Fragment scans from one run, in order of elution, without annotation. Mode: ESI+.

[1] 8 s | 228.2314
128.124 38
143.952 37
160.959 40
169.789 37
173.119 40
175.062 38
189.032 40
192.244 57
195.992 37
207.797 39
209.975 82
211.183 100
221.212 41
225.183 38

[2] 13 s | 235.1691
101.030 20
123.054 26
128.884 42
129.970 20
161.124 21
163.208 22
175.169 34
179.077 67
180.071 26
189.828 20
199.188 33
207.126 21
217.051 100
218.025 39

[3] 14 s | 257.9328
58.088 61
104.102 62
118.010 59
141.018 73
156.158 60
174.057 77
181.118 60
197.842 58
201.042 82
212.125 75
213.900 69
217.012 67
219.082 100
222.026 98

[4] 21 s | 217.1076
110.861 21
129.146 13
130.053 9
148.899 7
154.948 100
155.999 10
157.070 19
157.999 19
172.985 82
175.078 8
177.062 8
189.105 18
198.941 99
200.033 17

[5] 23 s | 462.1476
286.992 8
290.089 7
307.084 5
318.874 5
322.740 5
338.178 5
343.003 10
375.025 4
390.046 10
391.098 5
415.720 5
444.250 21
445.209 100

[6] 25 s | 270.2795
68.970 11
137.045 11
143.123 16
151.185 27
159.998 23
161.145 12
210.173 20
211.051 36
226.012 16
235.248 21
236.254 15
251.117 16
252.155 59
253.133 100

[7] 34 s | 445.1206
341.161 11
361.146 4
387.013 5
400.965 5
427.198 13
428.381 12
429.157 100
436.829 5

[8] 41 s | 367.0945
148.090 8
159.162 24
193.240 11
206.209 8
297.261 10
305.060 16
306.904 15
309.030 92
310.190 10
322.941 11
339.334 15
340.069 52
349.128 100
350.112 14

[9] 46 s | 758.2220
221.043 10
280.971 100
298.960 9
355.075 20
369.340 9
415.097 14
429.135 77
501.539 12
503.249 90
504.759 8
616.247 12
697.951 13
714.653 12
740.714 10

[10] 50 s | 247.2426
62.939 5
109.035 11
113.093 13
119.129 10
121.134 6
124.143 100
149.165 38
177.153 35
187.213 18
191.222 17
202.910 18
203.997 9
207.201 12
228.985 15

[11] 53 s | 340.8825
109.010 24
135.019 15
146.983 17
151.065 17
184.019 32
193.098 13
195.866 14
199.078 40
223.028 20
253.136 23
267.181 19
281.885 15
295.246 23
323.116 100

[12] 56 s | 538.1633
281.063 9
283.065 11
300.281 5
326.403 5
416.209 5
425.198 5
458.757 6
480.848 4
505.095 65
520.965 100
521.644 7

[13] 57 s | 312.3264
128.954 10
191.045 2
218.200 2
222.983 3
226.905 12
253.892 7
260.707 3
271.167 10
276.154 2
312.326 100

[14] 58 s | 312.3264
99.070 15
121.126 25
137.140 13
138.057 29
253.187 86
268.014 16
268.961 28
270.099 13
271.259 48
277.287 18
280.154 25
284.755 19
294.305 93
295.211 100

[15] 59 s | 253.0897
58.961 15
121.077 34
128.986 18
138.021 23
169.053 22
173.182 14
175.008 12
176.960 20
193.025 28
195.184 29
197.246 13
211.135 53
217.173 90
235.096 100

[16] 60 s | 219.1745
89.043 39
113.055 19
123.073 19
129.082 14
141.020 23
149.189 16
150.014 17
163.144 21
164.129 14
175.215 16
178.049 27
178.974 13
201.024 100
201.949 16

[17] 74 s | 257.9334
104.082 28
138.963 52
176.024 22
179.158 30
195.003 49
197.091 80
198.912 32
213.108 48
214.999 56
223.215 71
226.264 58
232.967 74
240.272 86
241.229 100

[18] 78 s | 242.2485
102.061 9
110.028 11
127.168 18
144.939 6
149.095 9
183.027 7
184.103 7
197.864 24
200.970 24
206.103 41
207.253 15
208.179 26
214.238 22
225.165 100

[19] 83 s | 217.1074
121.141 5
125.029 4
155.048 100
156.080 7
157.982 5
173.093 73
188.083 7
199.017 82
200.020 26
217.107 4

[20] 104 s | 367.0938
120.996 10
164.837 10
206.853 16
233.293 11
253.278 7
268.958 10
285.335 9
307.002 15
308.055 12
309.061 100
321.229 7
331.411 7
340.022 43
349.149 52

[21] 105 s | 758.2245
264.944 15
266.918 11
281.049 39
298.892 37
341.076 27
355.234 12
429.222 69
489.183 6
496.423 7
503.263 100
511.511 15
696.028 16
704.469 9
741.322 20

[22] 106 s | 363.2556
148.932 5
247.133 16
279.067 10
300.780 13
307.148 11
317.150 5
319.062 12
319.789 5
336.011 7
345.044 100
346.364 7

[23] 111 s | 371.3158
128.963 28
142.999 8
146.995 20
241.231 43
259.142 83
308.989 10
325.335 10
326.801 8
329.059 15
329.867 11
335.245 7
353.272 12
355.030 100
356.166 21

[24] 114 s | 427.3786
111.134 7
128.952 14
185.214 11
203.053 7
269.196 100
287.304 18
297.163 6
315.263 33
328.973 19
367.279 8
409.023 11

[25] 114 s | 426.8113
129.041 8
185.079 11
203.065 13
269.114 100
287.266 19
290.028 4
306.919 4
315.257 21
328.928 23
382.099 5
382.930 10
408.866 8
409.985 6

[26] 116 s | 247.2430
67.010 14
121.108 11
123.988 100
135.034 16
146.998 20
149.115 26
161.145 13
163.095 26
165.097 20
177.154 16
205.151 17
206.257 14
211.262 9
221.069 16

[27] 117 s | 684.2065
340.985 11
355.165 26
429.152 100
553.361 6
563.107 6
622.821 7
626.983 6
640.089 11

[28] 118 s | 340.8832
97.942 6
102.062 12
136.068 12
219.251 18
238.119 9
261.158 8
269.222 28
291.139 15
297.297 14
315.034 15
322.150 17
323.210 100
326.231 13
331.251 34

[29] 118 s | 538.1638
283.079 21
298.839 5
301.009 9
387.285 4
505.097 17
520.142 9
521.183 100

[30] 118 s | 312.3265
83.004 9
129.069 16
230.790 12
240.025 17
258.279 10
267.167 13
269.174 10
271.084 33
283.125 17
289.864 11
293.203 16
294.119 57
295.094 28
312.329 100

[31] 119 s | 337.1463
116.049 21
125.023 4
128.947 7
166.820 4
237.091 5
249.060 26
277.189 12
279.179 100
295.034 10
303.207 15
305.329 5
309.253 12
319.185 49

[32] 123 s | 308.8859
123.108 16
149.973 16
155.009 12
156.137 12
175.193 10
215.116 14
221.183 12
232.862 10
249.123 28
263.240 19
265.143 24
273.309 23
291.310 100
292.077 26

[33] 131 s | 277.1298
95.077 9
97.013 14
153.093 9
157.083 20
164.907 8
177.058 15
203.045 85
217.144 15
219.113 15
231.151 14
234.811 9
243.165 9
259.125 100
260.139 12

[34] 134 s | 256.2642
73.939 6
124.917 5
142.023 14
154.023 13
178.033 14
199.229 11
202.177 6
203.172 10
214.944 5
221.277 8
228.101 15
238.174 70
239.191 100
240.149 5

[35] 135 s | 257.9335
142.988 9
147.096 8
211.147 29
240.193 100
241.222 77

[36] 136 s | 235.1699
109.130 10
119.993 8
123.113 19
128.912 68
136.986 17
147.015 10
152.909 11
177.137 33
179.145 100
193.093 8
199.251 12
207.048 11
217.146 60
218.221 10

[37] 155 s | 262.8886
142.939 41
164.921 100
262.889 18

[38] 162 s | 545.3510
299.285 6
333.351 8
351.211 8
386.348 12
405.247 8
411.173 9
481.562 11
501.411 7
510.306 6
513.971 8
515.823 9
527.305 100
528.069 68
536.847 45

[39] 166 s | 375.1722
263.047 46
319.110 100
375.173 58

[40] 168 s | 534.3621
320.112 4
375.173 18
376.176 70
377.179 93
432.238 46
433.241 100
488.306 5
489.304 43

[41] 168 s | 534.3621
432.311 14
433.286 20
487.498 5
488.425 46
489.333 100

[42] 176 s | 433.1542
215.089 7
222.991 8
244.977 9
279.047 23
321.017 28
335.172 5
376.203 9
377.125 100
378.163 4
415.277 15
416.277 37

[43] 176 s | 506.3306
320.114 8
321.116 6
375.173 14
376.176 67
377.179 100
387.172 4
432.237 14
433.242 49
489.302 12

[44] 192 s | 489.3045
320.113 7
321.115 8
375.171 9
376.175 57
377.179 100
432.239 8
433.242 32
489.311 7

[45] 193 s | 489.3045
376.221 6
377.227 11
432.299 30
433.248 100

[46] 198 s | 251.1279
128.954 22
149.060 43
193.084 9
205.122 63
233.117 100
251.125 76

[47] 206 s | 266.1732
90.080 5
100.883 5
150.058 6
164.929 19
179.119 6
226.905 51
236.962 14
247.233 5
248.999 5
257.002 7
263.014 5
266.173 100

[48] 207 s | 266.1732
110.077 10
121.128 19
123.024 24
128.918 26
136.125 6
141.076 11
149.025 21
150.110 9
203.181 10
204.915 9
207.120 6
221.206 16
248.220 100
249.236 49

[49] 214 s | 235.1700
56.954 5
95.004 7
103.098 18
129.021 12
131.169 7
150.853 6
177.079 9
179.219 78
189.199 7
207.255 14
217.185 100
218.074 6
223.006 7
235.170 29

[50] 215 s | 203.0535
138.077 3
139.084 4
150.041 5
162.035 8
203.053 100

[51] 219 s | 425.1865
284.957 10
327.084 7
364.992 14
367.184 100
406.911 32

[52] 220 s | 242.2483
139.854 1
183.147 1
199.090 1
224.897 1
242.248 100

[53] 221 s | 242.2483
140.107 11
153.146 16
182.128 14
184.120 8
194.087 8
196.231 13
197.068 50
199.221 16
207.013 10
209.968 12
211.223 10
214.212 11
224.153 36
225.141 100

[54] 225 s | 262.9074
116.070 62
149.060 32
164.930 100
174.150 33
183.080 56
245.227 43

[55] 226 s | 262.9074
109.097 9
116.138 9
118.123 14
121.117 5
135.146 8
140.011 8
146.169 6
151.200 12
161.021 6
165.143 7
179.080 5
217.215 13
235.090 10
245.192 100

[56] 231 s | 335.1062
134.034 6
158.114 6
160.043 16
176.069 10
178.055 8
203.082 12
204.034 28
217.065 39
220.044 7
222.044 17
247.877 6
257.143 5
289.102 15
335.103 100

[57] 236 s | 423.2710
213.112 14
291.196 12
296.144 13
301.217 11
305.238 19
347.353 29
349.170 15
351.279 14
363.365 21
365.324 37
377.457 24
379.262 16
405.438 100
414.396 14

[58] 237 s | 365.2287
118.023 36
174.149 100
189.120 36
233.032 34
241.077 34
284.871 52

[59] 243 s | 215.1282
74.081 100
82.090 8
97.095 92
121.022 14
123.040 57
138.119 32
155.095 18
156.054 50
157.159 10
159.118 11
181.213 14
182.173 29
197.175 28
198.252 22

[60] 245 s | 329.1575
123.030 8
136.975 29
181.046 17
182.984 26
195.071 15
197.021 55
211.081 6
239.058 6
250.964 7
252.974 13
255.088 100
269.114 16
311.173 10
312.206 7

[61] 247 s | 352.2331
96.960 34
98.974 23
101.063 20
111.052 17
113.069 59
130.942 13
141.074 8
171.127 15
255.222 17
278.266 8
289.110 100
306.343 16
334.287 96
335.357 11

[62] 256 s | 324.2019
102.103 42
132.897 50
193.082 100
208.188 54
267.121 71
289.179 57
293.957 46
307.159 49

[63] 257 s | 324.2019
169.138 14
193.066 44
226.065 12
247.238 18
251.161 26
253.185 18
263.247 11
265.214 18
267.137 12
279.241 10
289.260 33
290.328 10
306.286 86
307.298 100

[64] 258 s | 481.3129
123.011 9
155.062 8
157.010 26
181.099 12
215.060 16
369.241 25
387.170 35
404.470 18
405.200 100
423.338 59
438.337 9
463.227 29
472.903 59
473.970 8

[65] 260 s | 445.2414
136.928 18
181.024 32
183.063 10
195.056 66
239.171 15
253.116 65
255.183 12
311.193 24
313.195 64
327.317 8
371.247 100
385.296 31
427.326 10
429.306 21

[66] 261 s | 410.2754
95.101 26
97.099 37
98.936 27
101.093 36
113.062 25
122.991 84
141.038 29
171.164 29
295.280 58
329.249 76
347.191 100
365.249 39
392.361 87
393.328 26

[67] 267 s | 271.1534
113.019 66
123.026 14
139.056 89
140.109 17
170.990 38
181.077 22
183.009 21
197.055 100
199.076 14
211.106 26
215.040 14
239.056 21
253.158 43
254.157 19

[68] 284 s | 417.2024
123.027 37
128.917 30
197.240 32
225.040 39
255.145 30
285.113 33
297.286 32
329.215 36
354.357 51
359.295 34
371.446 33
372.276 39
382.305 43
399.234 100

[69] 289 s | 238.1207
98.096 14
156.139 100
180.079 26
238.121 94

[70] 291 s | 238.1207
156.086 100
180.062 36
220.187 12
221.129 10

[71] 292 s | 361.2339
128.014 16
190.786 21
204.907 12
228.992 12
238.174 18
269.180 31
279.048 18
280.340 14
299.110 33
301.077 36
316.223 17
325.227 47
343.234 100
344.301 26

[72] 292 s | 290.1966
128.954 4
149.095 5
161.097 6
170.119 9
237.165 5
245.190 7
255.176 11
273.185 100

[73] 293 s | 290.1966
170.172 10
171.109 7
227.107 5
237.273 6
245.176 6
255.167 16
272.161 18
273.137 100
273.932 6

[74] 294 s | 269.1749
95.085 9
105.033 9
109.101 19
123.117 19
128.954 14
139.076 9
153.091 9
163.148 15
165.164 31
195.100 11
209.154 47
233.154 12
251.164 16
269.172 100

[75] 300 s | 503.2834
137.058 4
139.073 3
181.084 10
195.100 24
197.115 5
239.126 13
253.141 31
297.168 7
311.184 35
369.226 16
371.207 13
429.246 26
443.298 13
503.281 100

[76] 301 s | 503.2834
181.082 11
195.010 46
197.163 8
239.017 15
253.132 59
255.160 9
297.125 9
311.170 63
365.259 10
369.274 38
371.167 41
383.251 10
429.321 100
443.321 38

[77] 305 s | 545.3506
295.257 52
339.284 34
407.289 57
411.319 32
425.418 99
459.372 40
461.116 36
485.482 44
501.172 73
509.437 50
510.545 37
527.083 66
534.475 100
537.175 91

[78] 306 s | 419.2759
138.889 17
157.127 12
167.000 12
275.220 70
293.058 14
323.058 17
334.276 22
345.147 13
359.238 15
361.249 38
374.260 78
401.196 100
402.241 42
410.999 13

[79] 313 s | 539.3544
123.029 13
156.985 11
181.131 17
215.087 54
411.477 12
429.392 9
445.254 54
462.019 9
463.340 100
481.315 51
494.928 10
506.210 12
521.419 16
522.174 27

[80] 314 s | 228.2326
98.086 4
129.131 8
169.001 6
175.126 26
192.233 5
193.094 53
210.145 22
211.088 100

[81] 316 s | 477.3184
207.245 19
211.077 20
306.811 15
357.164 17
365.360 14
383.350 63
401.290 26
417.275 15
418.712 49
419.364 51
442.324 27
451.180 25
459.375 100
460.292 14

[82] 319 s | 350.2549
210.128 10
224.057 11
250.190 13
277.137 10
287.134 15
291.277 16
292.298 100
293.247 18
304.104 13
305.310 14
308.277 24
315.277 13
332.232 55
333.207 33

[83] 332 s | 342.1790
172.054 11
224.088 13
236.193 14
243.093 10
256.169 10
264.190 12
279.257 12
281.998 10
284.307 18
306.194 14
307.253 16
310.280 12
324.312 100
325.275 73

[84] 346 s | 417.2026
125.942 14
283.030 13
285.246 15
311.317 13
332.231 68
342.346 13
354.307 15
357.442 45
372.199 62
381.243 23
382.191 36
395.799 19
399.324 100
400.062 29

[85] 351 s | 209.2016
109.015 5
113.080 8
123.026 66
133.090 5
135.059 5
149.025 62
151.085 7
163.092 7
164.076 5
165.114 7
173.120 6
181.093 4
191.163 100

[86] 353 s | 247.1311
124.079 14
125.068 20
135.100 10
149.004 24
187.190 12
189.140 22
191.055 17
201.199 28
203.214 12
205.229 19
217.124 10
219.144 74
229.107 100
230.098 12

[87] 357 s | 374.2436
290.166 4
291.238 6
311.249 7
319.128 100
329.272 8
356.199 11
357.206 11

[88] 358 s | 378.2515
277.156 6
292.203 35
332.233 8
360.228 100

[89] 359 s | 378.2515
292.208 100
304.227 5
360.257 79
361.207 16

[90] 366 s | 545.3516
237.129 26
239.145 24
295.164 82
311.287 31
353.278 37
369.267 29
411.211 46
425.395 73
429.304 51
471.467 75
485.334 40
513.303 26
527.468 100
536.355 27

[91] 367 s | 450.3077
153.042 8
292.126 14
334.396 5
374.292 8
387.252 18
390.297 10
391.389 16
392.415 100
393.244 23
394.151 95
414.319 5
432.331 33
433.204 14
435.668 10

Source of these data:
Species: Homo sapiens
MS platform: LTQ Orbitrap Velos
Material: Calu-3 2B4 cells
Method: lipidomics, positive mode
Treatment: mock infection
Time: 12 hours
Title: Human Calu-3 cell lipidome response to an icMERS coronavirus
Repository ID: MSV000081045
